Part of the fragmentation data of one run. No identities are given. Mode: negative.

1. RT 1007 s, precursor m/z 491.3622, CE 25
141.2963  981; 91.4237  971; 82.6216  1000

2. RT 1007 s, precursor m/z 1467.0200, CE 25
906.1395  179; 433.7995  168; 417.2428  277; 350.3906  163; 286.9803  146; 282.2525  208; 281.2503  1000; 279.2345  361; 255.2332  234; 253.2179  357; 205.8786  153; 152.9955  877; 78.9580  348

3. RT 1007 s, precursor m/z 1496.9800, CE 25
1476.9115  905; 564.1102  650; 553.0493  777; 419.7319  1000; 236.2153  684

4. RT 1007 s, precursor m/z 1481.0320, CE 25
1413.5614  121; 420.8472  143; 418.2470  175; 417.2455  231; 415.2284  172; 361.2252  101; 309.2763  101; 305.2505  158; 282.2529  432; 281.2494  1000; 280.2383  101; 279.2346  428; 227.8661  102; 169.9825  101; 161.1419  105; 152.9952  773; 78.9630  102; 78.9582  513

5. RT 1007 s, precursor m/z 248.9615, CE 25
112.9849  1000

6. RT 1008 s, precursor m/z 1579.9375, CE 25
1484.7489  979; 1304.3212  1000; 425.5230  952; 304.3746  997; 167.5074  792; 89.6361  804; 76.8665  820

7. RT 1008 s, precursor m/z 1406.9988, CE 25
664.1581  906; 627.6575  831; 306.3333  973; 214.8452  940; 199.1923  773; 152.9957  1000

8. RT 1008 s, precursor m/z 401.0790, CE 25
357.0893  492; 331.1112  1000; 313.0993  297; 251.2704  152; 78.9473  135

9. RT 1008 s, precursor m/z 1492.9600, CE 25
1424.9778  476; 534.0808  190; 525.1360  205; 425.8518  192; 301.8998  478; 282.2534  338; 281.2513  1000; 279.2316  416; 262.8483  181; 255.2339  301; 253.2185  295; 152.9956  496

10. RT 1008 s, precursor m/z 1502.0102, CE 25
599.4902  309; 281.2509  1000; 279.2340  453; 232.2447  288; 173.4012  266; 152.9961  407; 151.9385  261; 92.8558  234; 81.9604  242

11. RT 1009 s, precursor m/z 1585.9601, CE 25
1449.9955  414; 1417.3781  295; 1208.6188  343; 301.9460  985; 281.2501  1000; 106.3553  265; 100.0169  278; 75.7497  266

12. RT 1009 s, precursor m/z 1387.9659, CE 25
770.6119  388; 692.2555  482; 650.7485  487; 351.2043  384; 329.1791  413; 281.2493  601; 267.2346  554; 255.2339  605; 253.2193  927; 160.8887  374; 152.9951  1000; 108.9874  349; 97.9399  375; 78.9581  662

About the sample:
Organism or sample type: Homo sapiens
Acquired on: ABI Sciex 6600 TripleTOF
Material: Cultured cells
Genotype: wild type
Strain: PLC/PRF/5 (PLC) hepatocellular carcinoma cell line
Sample: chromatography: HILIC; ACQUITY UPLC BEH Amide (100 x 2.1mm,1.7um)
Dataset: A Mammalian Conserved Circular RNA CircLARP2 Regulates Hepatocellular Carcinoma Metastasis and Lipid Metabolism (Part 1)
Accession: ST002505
